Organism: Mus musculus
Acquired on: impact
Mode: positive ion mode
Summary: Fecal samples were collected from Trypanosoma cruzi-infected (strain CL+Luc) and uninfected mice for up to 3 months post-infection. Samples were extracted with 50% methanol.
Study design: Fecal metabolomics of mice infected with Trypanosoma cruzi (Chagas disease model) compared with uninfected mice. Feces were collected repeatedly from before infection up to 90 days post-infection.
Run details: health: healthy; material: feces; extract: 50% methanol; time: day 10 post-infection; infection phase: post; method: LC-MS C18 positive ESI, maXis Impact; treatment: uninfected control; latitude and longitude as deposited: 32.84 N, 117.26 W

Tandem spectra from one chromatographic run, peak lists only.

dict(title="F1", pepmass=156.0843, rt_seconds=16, peak_mz=np.array([81.0499,82.0582,83.0660,93.0508,95.0657,110.0765]), I=np.array([0.109,0.234,0.335,0.356,0.054,1.000]))

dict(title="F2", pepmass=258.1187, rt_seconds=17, peak_mz=np.array([84.0864,86.1019,98.9895,104.1123,105.1150,110.0770,119.0250,125.0049,129.0086,131.0225,143.0191,147.0183,155.0868,166.0677,170.0852,173.0374,184.0776,185.0810,195.1161,213.1289,258.1169]), I=np.array([0.214,0.275,0.149,0.549,0.065,0.047,0.043,1.000,0.072,0.051,0.062,0.096,0.048,0.098,0.044,0.043,0.715,0.043,0.090,0.089,0.052]))

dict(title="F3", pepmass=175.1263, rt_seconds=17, peak_mz=np.array([70.0716,71.0755,98.0660,105.0090,113.0762,116.0746,119.0225,130.1021,137.0336,175.1228]), I=np.array([1.000,0.054,0.129,0.043,0.127,0.110,0.064,0.187,0.043,0.065]))

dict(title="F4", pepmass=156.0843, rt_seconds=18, peak_mz=np.array([68.9875,81.0506,82.0191,82.0560,83.0663,86.9985,88.9963,93.0499,95.0659,96.9943,105.0083,110.0763,111.0587,111.0811,118.0398,123.0178,128.0251]), I=np.array([0.130,0.152,0.073,0.162,0.556,0.379,0.064,0.463,0.233,0.112,0.368,1.000,0.115,0.059,0.054,0.146,0.094]))

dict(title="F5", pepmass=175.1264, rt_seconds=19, peak_mz=np.array([70.0715,71.0744,72.0883,84.0871,84.9651,86.9981,87.0495,98.0639,98.9813,100.0280,100.9940,101.0127,102.9753,105.0065,112.0918,113.0149,113.0773,116.0755,119.0235,123.0165,128.0246,130.1018,131.0246,146.0340,149.0154,149.0340,158.0958,162.9942]), I=np.array([1.000,0.052,0.054,0.064,0.183,0.060,0.089,0.102,0.092,0.047,0.053,0.047,0.083,0.095,0.089,0.056,0.129,0.123,0.053,0.064,0.111,0.296,0.108,0.064,0.065,0.099,0.054,0.058]))

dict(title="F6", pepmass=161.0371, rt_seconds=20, peak_mz=np.array([68.9879,84.0494,84.9610,85.0189,86.9978,88.9951,96.9923,98.9807,101.0137,103.0293,104.1124,105.0079,107.0042,115.0110,115.0288,117.0270,121.0389,123.0175,131.0220,132.0243,133.0395,134.0412,137.0326,138.9703,149.0340,151.0496,156.9783,161.0339]), I=np.array([0.085,0.150,0.082,0.225,0.196,0.109,0.073,0.082,0.102,0.638,0.089,0.351,0.102,0.082,0.298,0.081,0.469,0.190,0.145,0.089,1.000,0.095,0.081,0.108,0.183,0.346,0.175,0.082]))

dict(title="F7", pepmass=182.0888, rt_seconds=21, peak_mz=np.array([91.0596,92.0630,95.0545,105.0500,107.0542,109.0679,113.0138,118.0700,119.0537,123.0491,131.0239,136.0801,137.0831,147.0489,149.0339]), I=np.array([1.000,0.050,0.422,0.119,0.182,0.041,0.075,0.091,0.620,0.423,0.233,0.643,0.065,0.091,0.243]))

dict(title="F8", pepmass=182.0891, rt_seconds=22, peak_mz=np.array([77.0440,91.0596,92.0632,95.0543,105.0501,107.0543,109.0687,113.0139,118.0699,119.0540,120.0570,123.0490,131.0232,136.0800,137.0836,147.0486,149.0339]), I=np.array([0.047,1.000,0.046,0.457,0.125,0.162,0.041,0.074,0.070,0.608,0.048,0.434,0.213,0.668,0.041,0.090,0.221]))

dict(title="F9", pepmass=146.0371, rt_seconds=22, peak_mz=np.array([84.0496,84.0864,84.9659,86.9968,105.0080,130.0886]), I=np.array([0.476,1.000,0.102,0.042,0.060,0.042]))

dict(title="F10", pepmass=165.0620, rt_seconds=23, peak_mz=np.array([74.0300,77.0435,84.0493,84.9654,91.0592,95.0549,100.0308,101.0122,102.9752,103.0584,105.0253,105.0503,119.0234,119.0543,120.0266,120.9859,123.0468,124.0537,131.0224,135.0365,137.0338,142.0357,149.0356,149.0500,157.0060]), I=np.array([0.059,0.097,0.041,1.000,0.170,0.475,0.042,0.073,0.179,0.062,0.051,0.298,0.094,0.169,0.052,0.148,0.225,0.059,0.050,0.052,0.080,0.042,0.051,0.099,0.091]))

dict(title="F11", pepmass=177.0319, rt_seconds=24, peak_mz=np.array([70.0712,84.0872,84.9658,85.0191,86.9982,98.0658,98.9794,100.9952,102.9753,103.0284,105.0069,110.9804,113.0133,113.0763,115.0112,116.0748,119.0234,123.0160,128.9896,130.1015,131.0244,133.0238,135.0140,147.0004,149.0331,150.0327,151.0327,159.0181]), I=np.array([0.465,0.076,0.388,0.061,0.215,0.226,0.074,0.056,0.077,0.081,0.139,0.217,0.201,0.149,0.066,0.079,0.083,0.126,0.200,0.071,1.000,0.089,0.052,0.104,0.581,0.077,0.119,0.075]))

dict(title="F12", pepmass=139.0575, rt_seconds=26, peak_mz=np.array([66.0407,68.0538,81.0498,92.0631,93.0499,94.0553,95.0661,97.0435,110.0397,119.0396,121.0442,122.0495,137.0506,139.0543]), I=np.array([0.054,0.042,0.149,0.041,1.000,0.082,0.300,0.043,0.151,0.190,0.879,0.088,0.316,0.221]))

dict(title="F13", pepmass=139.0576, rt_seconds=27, peak_mz=np.array([81.0506,82.0462,92.0634,93.0501,94.0534,95.0651,110.0395,119.0400,121.0444,137.0509]), I=np.array([0.132,0.042,0.042,1.000,0.085,0.156,0.128,0.167,0.750,0.240]))

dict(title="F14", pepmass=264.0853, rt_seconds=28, peak_mz=np.array([85.0328,86.1019,87.1056,101.0130,122.0760,132.1063,133.1094,137.0500,143.0231,147.0186,155.0224,161.0336,173.0342,185.0341,203.0446,245.0562]), I=np.array([0.041,1.000,0.054,0.050,0.096,0.986,0.072,0.071,0.077,0.072,0.077,0.045,0.073,0.133,0.072,0.061]))

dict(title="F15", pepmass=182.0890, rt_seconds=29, peak_mz=np.array([77.0445,91.0596,92.0631,95.0546,105.0499,107.0542,118.0696,119.0539,120.0577,123.0488,131.0233,136.0804,147.0476,149.0344]), I=np.array([0.042,1.000,0.061,0.461,0.147,0.198,0.079,0.583,0.048,0.432,0.068,0.600,0.072,0.062]))

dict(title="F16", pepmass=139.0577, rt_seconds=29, peak_mz=np.array([82.0460,92.0293,93.0501,94.0535,95.0659,110.0400,119.0406,121.0438,122.0451,137.0504,139.0551]), I=np.array([0.055,0.061,1.000,0.052,0.134,0.231,0.217,0.469,0.062,0.284,0.177]))

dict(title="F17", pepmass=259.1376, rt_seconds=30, peak_mz=np.array([84.0515,84.0864,86.1016,113.0126,114.0603,125.0053,128.0752,129.0066,130.0535,131.0236,132.1073,133.0214,133.0371,149.0339,150.0392,151.0335,159.0183,168.1054,170.0849,177.0283,187.1117,195.0163,195.0385,195.1168,203.0432,213.0276,213.1288,231.0394]), I=np.array([0.077,1.000,0.407,0.200,0.094,0.110,0.084,0.084,0.090,0.396,0.410,0.133,0.097,0.525,0.084,0.084,0.201,0.110,0.158,0.158,0.103,0.087,0.139,0.557,0.104,0.236,0.295,0.405]))

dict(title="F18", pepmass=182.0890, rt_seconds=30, peak_mz=np.array([91.0595,92.0628,95.0545,105.0494,107.0538,109.0689,118.0696,119.0539,120.0576,123.0488,131.0234,136.0801,147.0488,149.0334]), I=np.array([1.000,0.051,0.448,0.131,0.195,0.048,0.092,0.590,0.055,0.448,0.042,0.615,0.064,0.044]))

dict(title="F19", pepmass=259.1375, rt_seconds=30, peak_mz=np.array([84.0498,84.0866,86.1016,113.0141,114.0580,125.0045,131.0234,132.1061,133.0238,142.0547,143.0249,149.0337,151.0320,152.0751,159.0185,161.0342,168.1067,170.0844,177.0290,184.0792,187.1135,195.0397,195.1167,213.0274,213.1256,231.0380,232.0405,241.0259]), I=np.array([0.100,1.000,0.507,0.253,0.081,0.223,0.731,0.460,0.081,0.123,0.086,0.888,0.081,0.077,0.132,0.136,0.193,0.127,0.193,0.111,0.096,0.163,0.618,0.274,0.356,0.372,0.106,0.083]))

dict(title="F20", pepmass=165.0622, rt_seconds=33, peak_mz=np.array([77.0442,84.9644,91.0594,94.0459,95.0546,96.0578,102.9755,103.0593,105.0494,119.0543,120.0603,123.0494,124.0537,149.0509,153.0470]), I=np.array([0.220,0.091,0.416,0.078,1.000,0.070,0.057,0.119,0.579,0.352,0.088,0.347,0.120,0.087,0.042]))

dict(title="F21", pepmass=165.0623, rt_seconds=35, peak_mz=np.array([77.0451,84.9663,91.0595,94.0460,95.0542,96.0574,103.0576,105.0501,119.0541,120.0635,120.0845,123.0485,124.0553,149.0511]), I=np.array([0.256,0.122,0.367,0.052,1.000,0.057,0.069,0.543,0.279,0.068,0.059,0.360,0.100,0.086]))

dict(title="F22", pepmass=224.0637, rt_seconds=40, peak_mz=np.array([116.0545,134.0645,144.0493,162.0591,163.0605,164.0391]), I=np.array([0.101,0.236,0.168,1.000,0.095,0.069]))

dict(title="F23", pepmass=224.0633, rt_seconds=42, peak_mz=np.array([106.0704,116.0547,134.0645,144.0493,162.0592,163.0630,164.0383]), I=np.array([0.054,0.118,0.197,0.197,1.000,0.087,0.075]))

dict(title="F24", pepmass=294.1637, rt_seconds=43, peak_mz=np.array([86.1021,87.0358,88.0451,110.0765,112.0459,128.1112,138.0598,143.0607,144.0699,144.1074,161.0737,162.0591,194.0325,196.0504,204.0200,212.1303,222.0285,223.0333,224.0305,230.1420,231.1491,236.0440,238.0594,240.0406,250.0244,258.1371,264.0388,276.1469]), I=np.array([0.120,0.096,0.336,0.090,0.098,0.100,0.233,0.144,0.111,0.160,0.228,0.186,0.186,0.203,0.101,0.325,0.279,0.111,0.117,1.000,0.127,0.175,0.181,0.246,0.361,0.395,0.192,0.249]))

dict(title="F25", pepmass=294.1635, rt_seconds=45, peak_mz=np.array([86.1024,87.0376,88.0443,98.1023,112.0459,127.0435,128.1128,132.1059,138.0600,144.1062,161.0725,162.0593,194.0330,196.0489,204.0199,210.1165,212.1323,222.0273,223.0316,230.1422,236.0444,238.0618,240.0376,250.0224,251.0251,258.1389,264.0375,276.1480]), I=np.array([0.129,0.156,0.263,0.139,0.115,0.107,0.108,0.127,0.248,0.224,0.220,0.188,0.112,0.226,0.112,0.116,0.408,0.372,0.122,1.000,0.150,0.138,0.245,0.122,0.124,0.479,0.142,0.275]))

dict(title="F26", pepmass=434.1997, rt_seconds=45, peak_mz=np.array([84.0873,110.0765,112.0454,116.0749,127.0909,129.1080,130.0899,137.0491,138.0589,147.1153,151.0884,159.0609,162.0608,169.1021,170.1055,171.1140,183.1202,201.0732,240.1746,246.0392,272.1431,289.1709,306.1294,323.1600,374.1729,392.1858,416.1848,417.1795]), I=np.array([0.150,0.219,0.144,0.144,0.471,0.204,0.147,0.196,0.226,0.181,0.196,0.147,0.190,0.831,0.180,0.145,0.190,1.000,0.194,0.167,0.168,0.175,0.170,0.276,0.221,0.355,0.216,0.154]))

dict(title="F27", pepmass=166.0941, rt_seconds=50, peak_mz=np.array([79.0600,91.0595,93.0753,95.0540,103.0591,104.0622,105.0491,120.0855,121.0892]), I=np.array([0.044,0.065,0.054,0.046,0.723,0.044,0.111,1.000,0.063]))

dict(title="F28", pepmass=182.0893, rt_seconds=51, peak_mz=np.array([77.0467,84.0836,91.0602,92.0538,94.0721,95.0554,97.9746,107.0537,113.9695,118.9480,119.0548,120.0508,122.0672,123.0493,131.9795,134.0633,136.0801,138.0599,148.0438,150.0610,166.0533]), I=np.array([0.053,0.053,0.391,0.069,0.058,0.094,0.282,0.053,0.107,0.077,0.165,0.051,0.084,0.071,0.091,0.046,0.240,0.129,1.000,0.134,0.166]))

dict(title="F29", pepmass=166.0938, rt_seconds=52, peak_mz=np.array([79.0601,91.0596,93.0751,95.0540,103.0592,104.0621,105.0499,120.0855,121.0886]), I=np.array([0.045,0.072,0.066,0.045,0.751,0.044,0.115,1.000,0.064]))

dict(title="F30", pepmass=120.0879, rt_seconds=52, peak_mz=np.array([77.0434,91.0596,92.0648,93.0756,95.0544,102.0516,103.0592,104.0630,105.0500,106.0507,118.0691,120.0839]), I=np.array([0.240,0.388,0.064,0.043,0.389,0.077,1.000,0.143,0.642,0.046,0.089,0.223]))

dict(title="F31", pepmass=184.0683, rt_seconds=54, peak_mz=np.array([91.0602,94.0697,97.9733,110.0654,113.9695,118.9452,119.0521,120.0506,131.9767,136.0834,136.9587,138.0598,148.0433,149.0457,150.0596,166.0524]), I=np.array([0.045,0.040,0.205,0.041,0.107,0.043,0.047,0.164,0.103,0.065,0.053,0.109,1.000,0.129,0.085,0.160]))

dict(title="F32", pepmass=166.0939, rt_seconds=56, peak_mz=np.array([79.0599,91.0595,93.0751,95.0542,103.0592,104.0626,105.0497,120.0855,121.0885]), I=np.array([0.050,0.072,0.063,0.050,0.742,0.052,0.110,1.000,0.065]))

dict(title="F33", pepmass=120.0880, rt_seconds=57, peak_mz=np.array([77.0446,91.0594,93.0732,95.0539,102.0506,103.0588,104.0617,105.0498,106.0521,118.0689,120.0859]), I=np.array([0.352,0.463,0.062,0.314,0.094,1.000,0.125,0.790,0.070,0.102,0.141]))

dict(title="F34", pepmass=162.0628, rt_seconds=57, peak_mz=np.array([79.0607,89.0217,89.0436,91.0593,93.0774,95.0592,103.0605,104.0526,105.0491,106.0699,107.0535,109.0276,115.0590,116.0543,117.0605,120.0858,130.0698,133.0568,134.0644,143.0775,144.0522,145.0615,160.0802,162.0591]), I=np.array([0.151,0.041,0.338,0.106,0.053,0.045,0.372,0.072,0.179,0.196,0.289,0.057,0.153,1.000,0.157,0.431,0.056,0.176,0.665,0.095,0.280,0.048,0.080,0.513]))

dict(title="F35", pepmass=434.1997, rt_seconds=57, peak_mz=np.array([120.0846,127.0923,137.0501,138.0524,159.0635,162.0591,166.0914,169.1013,183.1169,201.0736,240.1726,257.1998,289.1716,323.1589,374.1707,392.1820,393.1783,416.1797]), I=np.array([0.084,0.141,1.000,0.048,0.058,0.046,0.070,0.325,0.062,0.149,0.054,0.072,0.053,0.112,0.053,0.136,0.044,0.074]))

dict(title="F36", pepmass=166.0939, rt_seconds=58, peak_mz=np.array([77.0444,79.0601,91.0595,93.0750,95.0545,103.0592,104.0624,105.0496,120.0854,121.0886]), I=np.array([0.044,0.042,0.078,0.067,0.052,0.759,0.047,0.107,1.000,0.062]))

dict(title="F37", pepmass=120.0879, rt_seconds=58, peak_mz=np.array([77.0444,91.0594,95.0546,102.0509,103.0595,104.0599,105.0490,106.0531,118.0698,120.0855]), I=np.array([0.345,0.566,0.312,0.112,1.000,0.104,0.788,0.093,0.106,0.206]))

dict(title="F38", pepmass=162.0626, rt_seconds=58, peak_mz=np.array([79.0596,89.0432,91.0593,93.0747,95.0528,103.0595,104.0542,105.0477,106.0702,107.0548,108.0556,109.0267,115.0591,116.0548,117.0431,117.0581,118.0701,120.0848,130.0705,132.0511,133.0562,134.0649,135.0665,144.0511,159.0321,159.0709,160.0815,162.0591]), I=np.array([0.119,0.416,0.226,0.129,0.089,0.655,0.124,0.155,0.194,0.299,0.078,0.063,0.079,1.000,0.084,0.093,0.077,0.576,0.053,0.071,0.199,0.674,0.066,0.518,0.046,0.068,0.075,0.567]))

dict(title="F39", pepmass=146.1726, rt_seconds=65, peak_mz=np.array([72.0875,77.0435,79.0613,84.0857,91.0597,95.0562,103.0590,105.0493,107.0543,112.1178]), I=np.array([0.082,0.109,0.057,0.163,0.085,0.056,0.140,0.167,1.000,0.075]))

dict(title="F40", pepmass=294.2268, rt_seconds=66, peak_mz=np.array([72.0866,107.0539,149.0647,206.1218,207.1251,277.1947]), I=np.array([0.067,0.360,0.098,1.000,0.103,0.076]))

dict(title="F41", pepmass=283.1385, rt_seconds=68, peak_mz=np.array([74.0664,84.0855,110.0769,118.0695,120.0856,123.0497,123.0962,130.0701,132.0856,136.0803,142.0900,143.0765,144.0846,145.0310,145.0900,146.0641,147.0510,153.0444,157.0807,159.0958,165.0594,166.0907,170.0649,177.0582,178.0965,182.0857,188.0745,219.1126]), I=np.array([0.054,0.084,0.087,0.133,0.477,0.088,0.108,0.090,0.179,0.428,0.073,0.068,0.196,0.082,0.058,1.000,0.062,0.084,0.066,0.132,0.141,0.097,0.084,0.116,0.050,0.076,0.706,0.050]))

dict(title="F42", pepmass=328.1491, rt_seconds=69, peak_mz=np.array([70.0696,105.0742,110.0765,120.0855,121.0874,131.0547,132.0835,156.0845,166.0901,174.0964,178.0887,264.1269,292.1211]), I=np.array([0.060,0.043,0.114,1.000,0.087,0.054,0.103,0.051,0.487,0.046,0.067,0.220,0.093]))

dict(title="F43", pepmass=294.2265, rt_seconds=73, peak_mz=np.array([72.0867,107.0539,149.0642,206.1214,207.1237,277.1948]), I=np.array([0.059,0.370,0.088,1.000,0.102,0.087]))

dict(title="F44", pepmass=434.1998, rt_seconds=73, peak_mz=np.array([112.0448,127.0910,129.1439,151.0901,153.1086,159.0613,169.1017,170.1066,183.1165,201.0741,218.0992,235.0607,239.1877,240.1760,257.2017,266.1013,267.1880,272.1454,289.1718,304.1190,306.1336,323.1596,374.1696,375.1623,392.1815,393.1853,416.1821,417.1675]), I=np.array([0.079,0.327,0.085,0.087,0.080,0.169,1.000,0.078,0.127,0.796,0.090,0.138,0.089,0.153,0.182,0.101,0.083,0.157,0.155,0.120,0.192,0.383,0.206,0.098,0.458,0.082,0.271,0.104]))

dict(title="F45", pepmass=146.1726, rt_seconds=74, peak_mz=np.array([72.0866,77.0431,84.0872,105.0495,107.0543,108.0578,112.1170]), I=np.array([0.105,0.043,0.116,0.124,1.000,0.052,0.063]))

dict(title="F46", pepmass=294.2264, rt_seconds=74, peak_mz=np.array([72.0869,107.0541,149.0638,206.1214,207.1243,277.1939]), I=np.array([0.076,0.427,0.105,1.000,0.130,0.091]))

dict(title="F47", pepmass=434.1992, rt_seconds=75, peak_mz=np.array([112.1154,127.0916,129.1447,159.0639,169.1013,170.1051,183.1154,201.0746,202.0753,215.0866,235.0612,240.1718,252.0870,257.2000,266.1009,272.1465,289.1705,304.1185,306.1304,323.1592,347.1587,374.1698,375.1647,392.1826,393.1832,406.1954,416.1805,417.1671]), I=np.array([0.077,0.337,0.080,0.145,1.000,0.126,0.137,0.665,0.089,0.074,0.133,0.123,0.118,0.204,0.076,0.161,0.137,0.099,0.107,0.381,0.106,0.139,0.105,0.444,0.134,0.087,0.173,0.075]))

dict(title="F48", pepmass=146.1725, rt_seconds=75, peak_mz=np.array([72.0875,84.0866,95.0535,105.0487,107.0543,108.0566,112.1166]), I=np.array([0.073,0.118,0.049,0.139,1.000,0.069,0.076]))

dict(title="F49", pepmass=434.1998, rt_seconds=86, peak_mz=np.array([112.0437,112.1177,127.0914,129.1430,151.0903,159.0629,169.1014,170.1048,183.1158,198.1629,201.0736,202.0754,235.0602,240.1747,257.2012,266.1023,272.1472,289.1728,304.1170,306.1333,323.1593,347.1581,374.1727,375.1595,392.1815,393.1840,416.1799,417.1689]), I=np.array([0.091,0.074,0.348,0.075,0.080,0.145,1.000,0.072,0.117,0.081,0.710,0.090,0.125,0.137,0.224,0.079,0.190,0.160,0.078,0.202,0.355,0.082,0.146,0.092,0.404,0.106,0.216,0.123]))

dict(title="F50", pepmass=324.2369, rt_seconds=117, peak_mz=np.array([72.0883,100.0814,110.0752,137.0647,138.0676,179.0691,236.1305,237.1328,307.2046,308.2121,324.2322]), I=np.array([0.042,0.061,0.047,0.595,0.048,0.058,1.000,0.128,0.195,0.042,0.091]))

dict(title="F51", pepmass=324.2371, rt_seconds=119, peak_mz=np.array([72.0867,100.0812,112.1171,137.0641,138.0675,179.0732,236.1324,237.1338,307.2047]), I=np.array([0.070,0.060,0.049,0.795,0.059,0.107,1.000,0.085,0.130]))
